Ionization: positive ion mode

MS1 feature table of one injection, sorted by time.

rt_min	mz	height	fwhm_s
0.08	102.092	1.7e1	4
0.08	117.938	1.2e1	6
0.14	142.965	1.7e1	5
0.14	159.968	8.1e0	7
0.14	128.954	2.0e1	7
0.14	258.892	9.4e0	2
0.18	135.951	1.1e1	5
0.19	155.006	2.3e1	6
0.21	143.965	2.1e1	6
0.24	185.982	1.3e1	5
0.27	113.970	4.3e1	7
0.27	145.963	9.6e0	4
0.29	130.974	2.4e1	12
0.30	114.974	1.1e1	7
0.30	201.008	1.0e1	5
0.31	139.967	1.5e1	8
0.36	117.941	1.2e1	7
0.37	145.971	1.1e1	4
0.38	158.967	4.5e1	22
0.38	128.959	2.0e1	5
0.39	135.949	8.1e0	4
0.41	118.947	8.1e0	3
0.42	145.939	2.1e1	2
0.42	143.967	1.9e1	5
0.45	186.967	1.4e1	5
0.47	155.008	2.2e1	14
0.47	102.097	2.0e1	25
0.49	142.970	1.6e1	7
0.49	185.991	1.4e1	6
0.50	113.970	4.7e1	7
0.51	113.967	5.0e1	13
0.52	117.940	1.9e1	4
0.53	158.965	4.2e1	5
0.55	128.954	3.2e1	12
0.56	130.969	2.5e1	5
0.57	143.961	1.5e1	13
0.57	182.992	9.1e0	4
0.57	149.954	8.1e0	4
0.58	155.006	2.5e1	9
0.61	142.962	1.6e1	4
0.62	158.967	3.5e1	5
0.62	201.009	9.1e0	4
0.62	112.960	8.1e0	2
0.63	185.985	1.0e1	3
0.64	130.971	1.9e1	7
0.64	128.952	1.8e1	6
0.67	113.969	4.8e1	5
0.68	146.173	3.9e1	3
0.70	754.863	4.0e1	4
0.70	300.911	4.0e1	3
0.70	125.044	1.3e1	3
0.71	869.835	5.8e1	4
0.71	582.898	5.8e1	3
0.71	273.978	5.7e1	4
0.71	256.947	5.2e1	4
0.71	868.857	3.7e1	3
0.71	284.056	3.2e1	3
0.71	812.857	2.8e1	3
0.71	244.876	2.7e1	3
0.71	900.794	2.5e1	4
0.71	885.801	2.3e1	3
0.71	685.834	2.3e1	2
0.71	843.842	2.1e1	3
0.71	926.833	1.9e1	4
0.71	883.825	1.8e1	4
0.71	218.989	1.6e1	4
0.72	584.899	5.7e1	4
0.72	100.028	5.7e1	4
0.72	147.056	5.7e1	3
0.72	127.030	5.7e1	4
0.72	189.103	5.6e1	3
0.72	498.908	5.6e1	4
0.72	557.866	5.5e1	4
0.72	110.268	5.3e1	3
0.72	171.073	4.3e1	4
0.72	497.915	4.2e1	5
0.72	753.877	4.0e1	3
0.72	453.906	3.6e1	3
0.72	133.004	3.1e1	3
0.72	110.314	2.5e1	3
0.73	700.810	5.7e1	4
0.73	123.046	5.1e1	5
0.73	701.804	5.0e1	3
0.73	452.911	4.8e1	3
0.73	149.960	3.1e1	3
0.73	172.068	2.4e1	4
0.74	105.008	3.1e1	5
0.78	207.898	5.8e1	3
0.84	187.032	5.7e1	4
0.85	304.158	5.2e1	4
0.86	484.709	3.1e1	3
0.86	388.915	2.8e1	4
0.91	111.049	1.9e1	2
0.92	366.119	5.8e1	5
0.93	112.052	5.2e1	2
0.93	322.090	4.9e1	2
0.93	187.111	2.4e1	3
0.93	160.102	1.7e1	3
0.94	448.179	5.5e1	4
0.94	696.230	5.4e1	2
0.94	867.795	4.4e1	2
0.94	645.176	2.8e1	4
0.94	576.108	2.7e1	3
0.95	1544.360	4.4e1	4
0.95	106.054	1.9e1	3
0.96	805.189	5.2e1	8
0.96	836.137	2.4e1	5
0.96	861.127	4.2e1	3
0.97	245.000	4.5e1	4
0.97	1375.183	2.1e1	4
0.98	995.057	4.5e1	5
0.99	553.061	2.6e1	5
1.00	174.898	3.6e1	6
1.01	384.094	5.9e1	5
1.01	463.073	3.6e1	9
1.01	116.077	1.8e1	3
1.01	149.064	1.5e1	6
1.01	690.907	1.4e1	5
1.01	844.139	8.1e0	3
1.01	212.854	1.9e1	8
1.02	247.051	2.8e1	4
1.02	499.115	2.7e1	6
1.03	874.089	2.2e1	6
1.03	385.088	1.6e1	4
1.03	643.162	1.0e1	5
1.04	509.039	2.4e1	7
1.04	145.057	1.7e1	5
1.04	807.187	1.3e1	6
1.04	475.174	1.0e1	3
1.05	476.170	5.3e1	8
1.05	133.062	1.6e1	5
1.05	433.024	1.6e1	5
1.05	839.148	1.4e1	6
1.05	448.169	1.4e1	5
1.05	141.966	1.1e1	5
1.06	837.138	3.7e1	3
1.07	396.045	4.3e1	7
1.07	127.042	3.1e1	12
1.07	163.063	9.4e0	8
1.08	189.040	2.1e1	6
1.09	335.070	2.1e1	5
1.09	116.044	9.1e0	4
1.10	175.128	8.1e0	4
1.11	210.945	1.5e1	5
1.12	264.035	2.5e1	5
1.12	518.997	1.1e1	3
1.12	324.033	1.0e1	3
1.15	113.967	1.2e1	6
1.16	158.973	1.0e1	5
1.17	189.045	1.9e1	5
1.17	105.113	9.1e0	8
1.18	111.049	8.1e0	4
1.18	116.041	1.1e1	3
1.19	489.201	1.9e1	5
1.19	463.076	1.7e1	5
1.19	314.088	8.1e0	4
1.20	175.026	1.2e1	3
1.21	543.140	4.6e1	4
1.21	143.042	1.7e1	5
1.21	133.036	1.2e1	5
1.21	723.183	1.0e1	5
1.21	557.125	1.0e1	5
1.22	230.997	4.4e1	12
1.23	363.007	5.6e1	4
1.23	325.057	4.9e1	5
1.23	175.118	7.6e0	7
1.23	276.126	5.3e1	4
1.23	275.999	2.9e1	6
1.23	113.972	1.2e1	5
1.23	104.070	1.1e1	7
1.24	524.205	1.3e1	6
1.25	115.043	2.0e1	5
1.25	588.071	1.2e1	4
1.26	127.042	2.7e1	8
1.26	143.038	1.7e1	7
1.27	383.084	5.6e1	8
1.27	139.006	3.0e1	5
1.27	428.041	1.8e1	5
1.27	279.050	1.1e1	4
1.29	460.212	3.5e1	3
1.30	189.050	1.7e1	3
1.30	145.048	1.5e1	8
1.31	101.030	1.5e1	3
1.32	115.046	2.1e1	3
1.33	152.061	5.5e1	3
1.33	136.066	4.8e1	4
1.33	189.043	2.3e1	3
1.34	123.048	5.1e1	5
1.34	147.080	2.4e1	4
1.34	175.027	1.2e1	3
1.34	706.199	8.1e0	3
1.34	201.956	8.1e0	4
1.35	139.010	3.1e1	8
1.35	589.077	1.7e1	13
1.35	111.012	1.3e1	12
1.35	168.063	7.6e0	4
1.36	365.108	3.4e1	5
1.36	141.961	2.6e1	4
1.37	148.067	4.5e1	7
1.38	427.001	8.1e0	5
